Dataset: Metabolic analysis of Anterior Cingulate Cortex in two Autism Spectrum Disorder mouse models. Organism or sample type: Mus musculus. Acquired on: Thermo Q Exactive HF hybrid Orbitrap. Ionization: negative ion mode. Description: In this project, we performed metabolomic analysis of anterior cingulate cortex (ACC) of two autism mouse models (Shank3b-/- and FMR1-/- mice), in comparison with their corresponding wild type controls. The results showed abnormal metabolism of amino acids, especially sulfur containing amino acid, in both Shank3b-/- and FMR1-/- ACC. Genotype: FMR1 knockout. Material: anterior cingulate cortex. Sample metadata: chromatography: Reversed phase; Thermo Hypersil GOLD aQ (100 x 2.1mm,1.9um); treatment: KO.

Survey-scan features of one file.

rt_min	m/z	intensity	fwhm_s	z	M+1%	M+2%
0.04	141.0174	1.6e5	3	1	4	-
0.12	145.0319	1.9e5	3	1	4	-
0.12	177.0218	1.5e5	3	-	-	-
0.14	220.8998	1.7e5	1	-	-	-
0.15	100.9265	2.6e5	1	-	-	-
0.15	132.9240	2.4e5	2	-	-	-
0.15	114.9346	2.0e5	1	-	-	-
0.15	199.8518	1.4e5	1	-	-	-
0.15	127.0019	1.3e5	1	-	-	-
0.28	116.9289	2.4e5	1	-	-	-
0.28	115.9211	1.2e5	1	-	-	-
0.31	116.9290	2.9e5	1	-	-	-
0.34	101.0611	2.7e5	2	-	-	-
0.49	162.8940	7.9e5	2	-	-	-
0.49	160.8932	5.4e5	1	-	-	-
0.49	115.9212	4.0e5	2	-	-	-
0.51	159.8942	1.1e6	0	-	-	-
0.51	156.8952	1.1e6	1	-	-	-
0.52	161.8946	1.2e6	1	-	-	-
0.52	158.8937	1.2e6	1	-	-	-
0.52	204.9045	7.1e5	1	-	-	-
0.52	118.9247	5.1e5	2	-	-	-
0.52	201.9049	4.8e5	3	-	-	-
0.52	204.9429	2.5e5	4	-	-	-
0.52	141.9290	2.5e5	3	-	-	-
0.52	218.9589	4.9e5	6	-	-	-
0.52	100.9263	3.3e5	4	-	-	-
0.52	276.8336	2.9e5	4	-	-	-
0.52	279.8325	2.5e5	6	-	-	-
0.52	277.8319	2.4e5	2	-	-	-
0.54	130.9446	1.0e6	3	-	-	-
0.54	100.9339	9.9e5	3	-	-	-
0.54	116.9213	9.5e5	3	-	-	-
0.54	132.9239	5.7e5	3	-	-	-
0.54	343.9000	4.3e5	3	-	-	-
0.54	113.9266	3.7e5	3	-	-	-
0.54	270.9429	3.0e5	3	-	-	-
0.54	431.8896	2.9e5	2	-	-	-
0.54	117.9195	2.5e5	4	-	-	-
0.54	131.9731	1.7e5	3	-	-	-
0.54	454.9263	1.6e5	4	-	-	-
0.54	348.8764	1.6e5	3	-	-	-
0.54	398.9827	1.3e5	2	-	-	-
0.54	550.8258	1.3e5	4	-	-	-
0.54	555.8501	1.3e5	4	-	-	-
0.54	259.9998	1.2e5	2	-	-	-
0.55	211.9198	1.2e6	7	-	-	-
0.55	316.9795	1.1e6	3	-	-	-
0.55	233.8676	8.3e5	5	-	-	-
0.55	117.9291	6.7e5	24	-	-	-
0.55	232.8701	4.2e5	4	-	-	-
0.55	318.9736	3.7e5	3	-	-	-
0.55	406.8906	3.5e5	4	-	-	-
0.55	217.0036	2.8e5	35	-	-	-
0.55	405.8928	2.8e5	4	-	-	-
0.55	434.8852	2.8e5	4	1	44	-
0.55	450.8976	2.6e5	5	-	-	-
0.55	433.8872	2.5e5	5	-	-	-
0.55	432.8873	2.4e5	3	-	-	-
0.55	167.9300	2.3e5	9	-	-	-
0.55	169.9092	2.1e5	10	-	-	-
0.55	347.8774	1.9e5	4	-	-	-
0.55	470.8828	1.6e5	4	-	-	-
0.55	469.8850	1.6e5	4	-	-	-
0.55	451.8967	1.6e5	4	-	-	-
0.55	459.8417	1.5e5	3	-	-	-
0.55	303.9616	1.4e5	4	-	-	-
0.55	245.9842	1.3e5	32	-	-	-
0.55	278.0212	1.2e5	4	-	-	-
0.57	229.9305	3.4e5	31	-	-	-
0.57	184.8962	1.5e5	13	-	-	-
0.60	129.0926	1.8e5	37	-	-	-
0.64	146.0252	8.7e5	24	1	9	-
0.64	115.0769	3.0e5	38	-	-	-
0.64	143.1082	2.1e5	37	-	-	-
0.65	236.0386	3.2e5	3	-	-	-
0.66	235.9135	1.2e5	3	-	-	-
0.69	235.9062	2.9e5	3	-	-	-
0.70	236.0440	1.2e5	1	-	-	-
0.72	235.9121	2.1e5	3	-	-	-
0.72	234.9145	1.3e5	6	-	-	-
0.73	236.0395	3.0e5	8	-	-	-
0.74	171.1396	1.8e5	38	-	-	-
0.74	236.0352	1.6e5	2	-	-	-
0.75	204.0307	4.8e5	39	-	-	-
0.77	236.0424	2.3e5	3	-	-	-
0.77	171.0206	2.3e5	34	-	-	-
0.81	235.9055	2.2e5	1	-	-	-
0.81	234.9082	1.4e5	1	-	-	-
0.85	236.0355	1.5e5	1	-	-	-
0.85	235.9090	2.7e5	6	-	-	-
0.85	234.9118	1.6e5	6	-	-	-
0.86	236.0425	2.1e5	2	-	-	-
0.86	235.0443	1.3e5	2	-	-	-
0.86	121.0299	6.9e5	23	-	-	-
0.89	235.0381	1.2e5	5	-	-	-
0.90	234.9149	1.2e5	2	-	-	-
0.93	121.0299	6.4e5	2	-	-	-
0.93	236.0389	2.7e5	9	-	-	-
0.93	287.9950	2.1e5	35	-	-	-
0.94	235.9053	1.9e5	6	-	-	-
0.97	285.8886	1.2e5	34	-	-	-
0.97	201.0260	4.9e5	30	-	-	-
0.97	235.9126	1.9e5	3	-	-	-
0.97	280.2370	1.4e5	31	-	-	-
0.98	129.0562	2.4e5	35	-	-	-
0.98	143.0718	2.3e5	34	-	-	-
0.98	111.0204	1.8e5	33	-	-	-
0.98	185.1551	1.2e5	36	-	-	-
1.00	235.9095	2.7e5	7	-	-	-
1.00	234.9123	1.6e5	10	-	-	-
1.00	330.6054	1.4e5	4	2	29	-
1.01	223.0831	1.4e5	32	-	-	-
1.01	235.0425	1.6e5	5	-	-	-
1.03	117.9291	6.9e5	8	-	-	-
1.04	376.9800	1.8e5	4	-	-	-
1.05	117.9291	1.0e6	5	1	7	-
1.05	114.9344	4.1e5	15	-	-	-
1.05	118.9273	2.7e5	9	-	-	-
1.05	161.9360	2.2e5	36	-	-	-
1.05	162.9315	2.1e5	18	-	-	-
1.05	240.8713	1.6e5	4	-	-	-
1.05	237.8718	1.2e5	2	-	-	-
1.06	302.0525	9.1e5	4	1	15	-
1.06	238.9133	8.5e5	4	-	-	-
1.06	216.8543	7.2e5	4	-	-	-
1.06	159.9396	6.4e5	26	-	-	-
1.06	240.0519	3.1e5	4	1	11	-
1.06	195.9062	2.7e5	3	-	-	-
1.06	316.8908	2.5e5	3	-	-	-
1.06	239.9134	2.0e5	3	-	-	-
1.06	237.9169	2.0e5	3	-	-	-
1.06	217.8544	1.6e5	3	-	-	-
1.06	240.9092	1.5e5	4	-	-	-
1.06	132.9239	1.4e5	13	-	-	-
1.07	404.1322	6.2e5	5	1	17	-
1.07	454.9307	4.2e5	3	-	-	-
1.07	419.0252	3.1e5	3	-	-	-
1.07	376.1008	2.3e5	4	-	-	-
1.07	512.8463	2.1e5	4	1	38	-
1.07	511.8485	2.0e5	4	-	-	-
1.07	419.9887	2.0e5	2	-	-	-
1.07	420.9931	1.7e5	3	-	-	-
1.07	422.0886	1.7e5	3	-	-	-
1.07	400.8999	1.5e5	4	-	-	-
1.07	110.0252	1.4e5	5	-	-	-
1.07	421.0202	1.2e5	2	-	-	-
1.08	360.9716	1.1e6	4	1	8	-
1.08	308.9787	8.9e5	4	-	-	-
1.08	455.9279	8.6e5	8	-	-	-
1.08	362.8810	7.6e5	4	-	-	-
1.08	396.9041	6.8e5	4	1	17	13
1.08	497.0666	6.6e5	5	1	19	-
1.08	425.9181	5.3e5	4	-	-	-
1.08	205.0357	5.3e5	4	-	-	-
1.08	289.0684	5.3e5	4	-	-	-
1.08	325.0661	5.1e5	4	1	15	-
1.08	631.0583	4.3e5	4	-	-	-
1.08	271.0579	4.1e5	4	-	-	-
1.08	390.1164	3.3e5	5	-	-	-
1.08	735.9050	3.0e5	3	-	-	-
1.08	424.9204	2.9e5	3	-	-	-
1.08	438.9151	2.7e5	4	-	-	-
1.08	699.9994	2.4e5	3	-	-	-
1.08	226.0362	2.4e5	4	-	-	-
1.08	183.9964	2.3e5	4	-	-	-
1.08	678.9865	2.2e5	4	-	-	-
1.08	328.9308	2.2e5	3	-	-	-
1.08	359.0037	2.1e5	3	-	-	-
1.08	734.9061	2.0e5	3	-	-	-
1.08	156.9451	1.7e5	4	-	-	-
1.08	241.0836	1.6e5	3	-	-	-
1.08	225.0081	1.5e5	3	-	-	-
1.08	390.9822	1.4e5	3	-	-	-
1.08	174.9345	1.3e5	4	-	-	-
1.08	304.8773	1.2e5	3	-	-	-
1.09	525.0196	8.2e5	5	-	-	-
1.09	247.9374	8.0e5	4	-	-	-
1.09	202.9500	7.5e5	5	-	-	-
1.09	365.8738	7.1e5	4	1	27	-
1.09	551.0312	6.9e5	4	-	-	-
1.09	217.0166	6.6e5	3	-	-	-
1.09	211.0016	6.5e5	5	-	-	-
1.09	380.0161	6.4e5	5	-	-	-
1.09	320.9787	6.2e5	5	-	-	-
1.09	552.0299	4.9e5	3	-	-	-
1.09	587.9354	4.6e5	3	-	-	-
1.09	328.9432	4.5e5	3	-	-	-
1.09	495.8850	3.8e5	3	-	-	-
1.09	496.8828	3.6e5	3	-	-	-
1.09	329.9407	3.6e5	4	-	-	-
1.09	656.6581	3.5e5	4	2	47	-
1.09	353.0055	3.0e5	4	-	-	-
1.09	553.0273	3.0e5	3	-	-	-
1.09	204.9454	2.8e5	4	-	-	-
1.09	293.9431	2.6e5	3	-	-	-
1.09	116.9496	2.5e5	4	-	-	-
1.09	645.0738	2.2e5	3	-	-	-
1.09	250.9328	2.2e5	3	-	-	-
1.09	330.9385	2.1e5	3	-	-	-
1.09	699.0012	2.1e5	3	-	-	-
1.09	494.8877	2.1e5	3	-	-	-
1.09	159.9581	2.1e5	4	-	-	-
1.09	289.9479	2.1e5	4	-	-	-
1.09	292.9453	2.0e5	4	-	-	-
1.09	423.9002	1.8e5	3	-	-	-
1.09	358.0548	1.8e5	4	-	-	-
1.09	279.9379	1.7e5	3	-	-	-
1.09	106.9188	1.6e5	3	-	-	-
1.09	107.9267	1.6e5	4	-	-	-
1.09	106.9288	1.6e5	4	-	-	-
1.09	234.9397	1.5e5	3	-	-	-
1.10	115.9211	1.3e6	8	-	-	-
1.10	184.9551	9.4e5	4	-	-	-
1.10	290.9456	6.9e5	4	-	-	-
1.10	579.0283	6.6e5	5	-	-	-
1.10	332.0069	6.5e5	3	-	-	-
1.10	586.9369	6.2e5	5	-	-	-
1.10	331.0092	4.1e5	3	-	-	-
1.10	588.9328	3.7e5	3	-	-	-
1.10	273.0024	2.6e5	4	-	-	-
1.10	438.9673	2.1e5	3	-	-	-
1.12	380.9618	9.0e5	3	-	-	-
1.12	247.0576	8.6e5	4	-	-	-
1.12	439.9656	6.1e5	3	-	-	-
1.12	229.0469	5.4e5	4	-	-	-
1.12	523.0358	5.3e5	3	-	-	-
1.12	506.9700	5.2e5	3	-	-	-
1.12	338.0672	4.8e5	3	-	-	-
1.12	332.1107	4.8e5	4	-	-	-
1.12	243.0628	4.4e5	3	-	-	-
1.12	318.0948	4.1e5	3	-	-	-
1.12	570.9547	3.9e5	4	-	-	-
1.12	304.0616	3.8e5	7	-	-	-
1.12	524.0352	3.3e5	3	-	-	-
1.12	218.0159	3.0e5	3	-	-	-
1.12	348.1053	3.0e5	3	-	-	-
1.12	159.0112	3.0e5	3	-	-	-
1.12	440.9636	2.9e5	3	-	-	-
1.12	269.2492	2.5e5	32	-	-	-
1.12	389.1324	2.2e5	3	-	-	-
1.14	407.0280	1.2e6	3	-	-	-
1.14	289.9823	1.1e6	3	-	-	-
1.14	358.9484	8.6e5	4	-	-	-
1.14	535.1191	8.1e5	3	-	-	-
1.14	269.9167	7.7e5	3	-	-	-
1.14	328.9182	7.1e5	4	-	-	-
1.14	257.0785	7.0e5	4	-	-	-
1.14	248.9564	6.6e5	4	-	-	-
1.14	272.0008	6.5e5	4	-	-	-
1.14	363.9827	6.1e5	4	-	-	-
1.14	272.0090	5.8e5	2	-	-	-
1.14	405.0097	5.7e5	2	-	-	-
1.14	311.0016	5.1e5	3	-	-	-
1.14	336.0166	4.9e5	4	-	-	-
1.14	563.1141	4.6e5	3	-	-	-
1.14	462.0676	4.3e5	3	-	-	-
1.14	192.0186	2.9e5	3	-	-	-
1.14	328.9362	1.2e6	3	-	-	-
1.14	473.0826	1.1e6	4	-	-	-
1.14	426.9131	1.0e6	4	-	-	-
1.14	199.0017	8.1e5	8	-	-	-
1.14	213.9089	8.1e5	3	-	-	-
1.14	207.0150	7.3e5	3	-	-	-
1.14	241.0599	6.9e5	3	-	-	-
1.14	303.0131	6.8e5	3	-	-	-
1.14	447.0324	6.5e5	3	-	-	-
1.14	362.0503	5.6e5	3	-	-	-
1.14	345.9148	5.5e5	3	-	-	-
1.14	197.8954	5.1e5	3	-	-	-
1.15	364.9452	1.2e6	2	-	-	-
1.15	300.9409	9.7e5	3	-	-	-
1.15	384.9025	6.7e5	3	-	-	-
1.15	297.0712	6.1e5	3	-	-	-
1.15	368.0238	5.5e5	3	-	-	-
1.15	285.9280	5.3e5	5	-	-	-
1.15	189.0522	4.7e5	3	-	-	-
1.15	174.8495	4.4e5	4	-	-	-
1.15	617.1091	4.3e5	3	-	-	-
1.16	175.0385	1.2e6	5	-	-	-
1.16	337.0427	1.2e6	3	-	-	-
1.16	493.8820	1.0e6	3	-	-	-
1.16	477.9080	9.2e5	3	-	-	-
1.16	378.0128	8.3e5	3	-	-	-
1.16	475.9906	8.2e5	2	-	-	-
1.16	295.0318	8.0e5	5	-	-	-
1.16	359.0508	7.7e5	3	-	-	-
1.16	196.0231	7.1e5	4	-	-	-
1.16	140.9771	6.9e5	4	-	-	-
1.16	591.8591	6.5e5	2	-	-	-
1.16	256.0445	6.3e5	4	-	-	-
1.16	336.0016	5.7e5	3	-	-	-
1.16	241.0124	5.3e5	8	-	-	-
1.16	171.0069	5.3e5	3	-	-	-
1.16	258.0389	4.7e5	3	-	-	-
1.16	299.9430	4.5e5	3	-	-	-
1.16	131.0354	3.4e5	5	-	-	-
1.18	331.0559	1.3e6	4	-	-	-
1.18	477.8775	1.2e6	3	-	-	-
1.18	160.0620	1.2e6	4	-	-	-
1.18	289.9457	1.1e6	5	-	-	-
1.18	341.9441	1.0e6	4	-	-	-
1.18	228.0495	9.9e5	4	-	-	-
1.18	214.0340	9.8e5	4	-	-	-
1.18	277.0334	9.8e5	4	-	-	-
1.18	405.0506	8.3e5	3	-	-	-
1.18	447.0636	7.0e5	4	-	-	-
1.18	463.0374	6.9e5	4	-	-	-
1.18	339.0221	6.6e5	4	-	-	-
1.18	250.0317	6.1e5	4	-	-	-
1.18	222.0155	5.1e5	6	-	-	-
1.18	133.0277	4.8e5	4	-	-	-
1.18	236.0159	4.3e5	4	-	-	-
1.18	247.9718	3.7e5	3	-	-	-
1.19	219.9790	1.2e6	4	-	-	-
1.19	395.8742	1.1e6	4	-	-	-
1.19	613.1418	1.0e6	4	-	-	-
1.19	319.9355	9.9e5	4	-	-	-
1.19	428.9766	8.9e5	4	-	-	-
1.19	337.0125	7.7e5	4	-	-	-
1.19	156.9257	7.4e5	4	-	-	-
1.19	316.9833	6.9e5	5	-	-	-
1.19	209.0308	6.7e5	6	-	-	-
1.19	224.9252	6.2e5	3	-	-	-
1.19	450.9587	6.1e5	4	-	-	-
1.19	353.0378	6.0e5	4	-	-	-
1.19	422.9424	5.8e5	3	-	-	-
1.19	195.0514	4.9e5	4	-	-	-
1.19	414.9609	4.8e5	3	-	-	-
1.19	117.0198	4.3e5	6	-	-	-
1.19	154.0127	3.8e5	6	-	-	-
1.21	307.0742	1.2e6	4	-	-	-
1.21	241.9611	1.1e6	4	-	-	-
1.21	273.0006	1.1e6	4	-	-	-
1.21	611.1465	9.7e5	4	-	-	-
1.21	305.0697	9.5e5	4	-	-	-
1.21	125.0073	9.5e5	4	-	-	-
1.21	302.9835	9.2e5	4	-	-	-
1.21	422.9131	8.5e5	3	-	-	-
1.21	315.0256	8.4e5	4	-	-	-
1.21	569.9086	7.6e5	4	-	-	-
1.21	116.9730	7.2e5	4	-	-	-
1.21	526.8975	6.6e5	4	-	-	-
1.21	531.9531	5.5e5	4	-	-	-
1.21	101.0248	5.1e5	5	-	-	-
1.21	172.8999	4.6e5	4	-	-	-
1.21	105.0197	4.4e5	4	-	-	-
1.21	125.0052	4.3e5	4	-	-	-
1.21	132.9469	4.2e5	5	-	-	-
1.21	106.9813	3.4e5	5	-	-	-
1.22	218.9951	1.2e6	4	-	-	-
1.22	245.0438	1.1e6	4	-	-	-
1.22	298.0245	9.2e5	4	-	-	-
1.22	346.9732	7.3e5	4	-	-	-
1.22	205.0181	7.0e5	4	-	-	-
1.22	314.0981	6.5e5	4	-	-	-
1.22	596.9465	5.8e5	5	-	-	-
1.22	404.9320	5.7e5	4	-	-	-
1.22	161.9945	5.6e5	4	-	-	-
1.22	282.1202	4.9e5	4	-	-	-
1.22	330.0721	4.3e5	4	-	-	-
1.22	226.9970	3.5e5	4	-	-	-
1.22	160.0152	3.3e5	4	-	-	-
1.22	427.9926	3.2e5	4	-	-	-
1.22	628.0582	2.2e5	4	-	-	-
1.24	272.0872	1.2e6	5	-	-	-
1.24	265.0485	1.1e6	4	-	-	-
1.24	329.0880	1.0e6	4	-	-	-
1.24	251.0327	9.8e5	4	-	-	-
1.24	124.9919	9.7e5	4	-	-	-
1.24	325.1261	9.6e5	3	-	-	-
1.24	281.0226	8.3e5	4	-	-	-
1.24	265.0211	8.1e5	5	-	-	-
1.24	267.0070	6.6e5	7	-	-	-
1.24	280.9955	6.5e5	5	-	-	-
1.24	644.0321	5.0e5	4	-	-	-
1.24	288.0614	4.9e5	4	-	-	-
1.24	220.9924	4.6e5	4	-	-	-
1.24	191.9953	2.6e5	4	-	-	-
1.24	249.0538	2.6e5	4	-	-	-
1.24	172.0024	2.4e5	4	-	-	-
1.24	487.1012	2.4e5	4	-	-	-
1.24	368.0278	2.2e5	4	-	-	-
1.24	207.9693	2.0e5	4	-	-	-
1.24	286.0820	1.9e5	4	-	-	-
1.25	286.1030	1.1e6	4	-	-	-
1.25	148.9807	9.0e5	4	-	-	-
1.25	224.9581	8.6e5	4	-	-	-
1.25	302.0770	5.1e5	4	-	-	-
1.25	253.9934	4.9e5	4	-	-	-
1.25	352.0538	4.7e5	4	-	-	-
1.25	131.0831	4.6e5	46	-	-	-
1.25	213.0499	4.6e5	5	-	-	-
1.25	329.1108	4.5e5	7	-	-	-
1.25	243.0604	3.8e5	4	-	-	-
1.25	174.0891	3.3e5	4	-	-	-
1.25	229.0247	2.9e5	8	-	-	-
1.25	256.0922	2.7e5	9	-	-	-
1.25	270.1078	2.6e5	4	-	-	-
1.27	200.0337	1.2e6	6	-	-	-
